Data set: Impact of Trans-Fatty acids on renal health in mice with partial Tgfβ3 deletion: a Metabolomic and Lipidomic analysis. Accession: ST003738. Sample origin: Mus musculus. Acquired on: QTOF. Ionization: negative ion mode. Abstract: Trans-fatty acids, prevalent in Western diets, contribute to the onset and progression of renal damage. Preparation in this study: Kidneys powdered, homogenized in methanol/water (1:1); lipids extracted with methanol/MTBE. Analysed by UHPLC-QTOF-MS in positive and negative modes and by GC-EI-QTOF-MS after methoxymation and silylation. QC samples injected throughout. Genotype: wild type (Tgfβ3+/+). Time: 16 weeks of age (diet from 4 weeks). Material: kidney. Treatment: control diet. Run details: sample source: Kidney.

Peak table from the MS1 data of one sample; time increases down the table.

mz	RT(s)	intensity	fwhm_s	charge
740.961	1366	1.2e3	63	-
722.953	1366	1.2e3	53	-
128.900	1366	1.1e3	25	-
660.972	1366	1.1e3	10	-
600.970	1367	2.8e3	111	-
650.966	1367	2.7e3	123	-
562.969	1367	1.7e3	83	-
500.976	1367	1.3e3	74	-
326.877	1367	1.3e3	14	-
204.891	1367	1.2e3	77	-
474.980	1367	1.1e3	16	-
404.976	1367	1.0e3	40	-
542.967	1368	3.0e3	113	-
794.623	1368	2.2e3	12	1
642.961	1368	2.1e3	127	-
612.965	1368	1.7e3	117	-
354.980	1368	1.5e3	39	-
148.956	1368	1.3e3	8	-
229.917	1368	1.2e3	138	-
118.896	1368	1.2e3	30	-
576.973	1368	1.2e3	58	-
510.981	1368	1.1e3	9	-
337.205	1368	1.1e3	11	-
656.962	1368	1.0e3	13	-
131.996	1369	2.6e3	110	-
822.946	1369	1.3e3	56	-
165.041	1369	1.2e3	77	-
200.986	1369	1.1e3	18	-
672.956	1369	1.1e3	38	-
1347.228	1369	1.1e3	98	-
762.953	1369	1.1e3	102	-
471.838	1369	1.1e3	36	-
398.885	1369	1.1e3	44	-
72.938	1369	1.0e3	4	-
394.976	1370	2.2e3	78	-
662.962	1370	1.7e3	96	-
321.890	1370	1.4e3	29	-
246.933	1370	1.3e3	41	-
890.951	1370	1.2e3	55	-
462.977	1370	1.2e3	62	-
203.941	1370	1.1e3	16	-
171.984	1370	1.1e3	10	-
270.978	1370	1.0e3	59	-
178.952	1371	1.2e3	30	-
139.007	1371	1.1e3	14	-
681.960	1372	2.7e3	375	-
236.952	1372	2.3e3	344	-
231.989	1372	2.3e3	82	-
545.969	1372	1.8e3	108	-
328.981	1372	1.5e3	88	-
231.931	1372	1.3e3	53	-
148.946	1372	1.2e3	6	-
130.928	1372	1.2e3	7	-
592.964	1373	2.7e3	103	-
151.895	1373	1.4e3	17	-
712.958	1373	1.4e3	282	-
390.874	1373	1.2e3	21	-
134.988	1373	1.1e3	81	-
695.959	1374	3.4e3	133	-
191.946	1374	2.4e3	11	-
512.974	1374	1.5e3	98	-
121.030	1374	1.2e3	37	-
439.816	1374	1.1e3	54	-
303.882	1374	1.1e3	19	-
726.963	1375	1.5e3	318	-
86.976	1375	1.5e3	17	-
326.876	1375	1.3e3	6	-
622.769	1375	1.3e3	96	-
224.989	1375	1.3e3	14	-
1333.230	1375	1.1e3	52	-
706.959	1375	1.1e3	46	-
157.931	1375	1.0e3	16	-
160.976	1376	1.6e3	7	-
158.939	1376	1.3e3	211	-
116.986	1376	1.2e3	25	-
168.990	1377	3.1e3	135	-
178.993	1377	2.2e3	200	-
624.964	1377	1.1e3	64	-
236.928	1377	1.1e3	23	-
1346.227	1378	1.1e3	29	-
190.977	1378	1.0e3	7	-
800.118	1379	1.0e3	15	-
278.987	1380	2.3e3	148	-
204.941	1380	2.1e3	106	-
126.936	1380	1.5e3	47	-
1348.225	1380	1.2e3	123	-
120.991	1380	1.1e3	29	-
426.890	1380	1.1e3	12	-
94.994	1381	2.5e3	217	-
724.953	1381	1.4e3	326	-
293.878	1381	1.3e3	33	-
607.039	1381	1.2e3	97	-
872.943	1381	1.1e3	77	-
173.994	1381	1.1e3	38	-
233.946	1381	1.0e3	5	-
674.957	1382	1.4e3	129	-
393.894	1382	1.3e3	22	-
412.998	1382	1.2e3	12	-
267.935	1382	1.1e3	17	-
225.897	1382	1.1e3	12	-
225.916	1383	1.1e3	13	-
222.981	1384	1.7e3	191	-
536.812	1384	1.1e3	12	-
1323.204	1384	1.0e3	40	-
248.881	1385	1.2e3	7	-
439.819	1385	1.1e3	40	-
200.986	1386	1.4e3	43	-
596.007	1386	1.1e3	61	-
444.012	1386	1.0e3	37	-
200.940	1387	1.1e3	25	-
145.898	1388	1.9e3	12	-
148.940	1388	1.2e3	11	-
105.014	1390	1.2e3	30	-
952.105	1390	1.1e3	8	-
670.029	1390	1.1e3	19	-
829.095	1390	1.0e3	27	-
404.858	1391	1.1e3	34	-
878.087	1391	1.1e3	76	-
291.886	1392	1.0e3	20	-
374.955	1393	1.8e3	78	-
151.896	1393	1.5e3	8	-
219.869	1393	1.1e3	6	-
166.866	1393	1.0e3	8	-
151.893	1394	1.5e3	10	-
393.171	1394	1.1e3	9	-
148.953	1395	1.2e3	10	-
755.077	1395	1.1e3	34	-
191.949	1397	2.5e3	10	-
232.894	1397	1.5e3	22	-
1407.247	1397	1.1e3	8	1
310.860	1397	1.0e3	36	-
622.771	1397	1.0e3	81	-
303.882	1398	1.1e3	13	-
256.934	1400	1.3e3	57	-
521.991	1400	1.3e3	69	-
224.985	1400	1.2e3	15	-
157.931	1400	1.1e3	29	-
225.897	1400	1.1e3	10	-
250.982	1400	1.0e3	27	-
262.912	1401	1.1e3	33	-
730.050	1402	1.1e3	65	-
151.890	1403	1.3e3	6	-
460.001	1403	1.2e3	72	-
248.881	1406	1.4e3	17	-
666.062	1406	1.1e3	102	-
236.929	1408	1.1e3	8	-
180.914	1409	2.1e3	15	-
151.894	1409	1.2e3	11	-
178.955	1409	1.1e3	15	-
681.058	1410	1.2e3	99	-
185.925	1410	1.2e3	97	-
344.856	1410	1.0e3	22	-
250.983	1411	1.0e3	30	-
178.951	1412	1.3e3	26	-
480.880	1413	1.1e3	216	-
462.879	1413	1.1e3	54	-
297.827	1413	1.0e3	6	-
224.985	1414	1.1e3	5	-
804.069	1415	1.2e3	78	-
116.986	1416	1.3e3	49	-
330.896	1417	1.4e3	196	-
336.859	1419	3.0e3	10	-
336.877	1419	2.3e3	10	-
219.951	1419	1.4e3	26	-
398.886	1420	1.2e3	46	-
390.875	1420	1.2e3	39	-
478.825	1420	1.1e3	89	-
232.892	1421	1.2e3	47	-
129.976	1421	1.1e3	100	-
233.946	1424	1.1e3	25	-
296.990	1424	1.1e3	16	-
170.911	1424	1.0e3	6	-
303.914	1425	1.3e3	89	-
117.936	1426	1.3e3	117	-
148.947	1427	1.3e3	17	-
618.779	1427	1.0e3	78	-
524.848	1428	1.1e3	91	-
511.822	1428	1.0e3	116	-
98.939	1429	1.5e3	663	-
393.172	1429	1.1e3	56	-
604.798	1429	1.1e3	30	-
470.836	1431	1.0e3	6	-
880.085	1432	1.1e3	68	-
384.935	1432	1.1e3	30	-
84.939	1433	1.1e3	8	-
122.976	1433	1.0e3	31	-
105.014	1434	1.2e3	44	-
326.878	1435	1.5e3	41	-
196.921	1435	1.0e3	25	-
166.923	1436	1.3e3	67	-
552.794	1436	1.1e3	11	-
480.816	1436	1.1e3	42	-
308.907	1437	1.2e3	72	-
392.881	1437	1.1e3	62	-
188.947	1438	2.1e3	39	-
262.912	1438	1.3e3	50	-
462.879	1438	1.3e3	216	-
602.793	1439	1.2e3	39	-
97.947	1439	1.1e3	7	-
225.897	1439	1.1e3	13	-
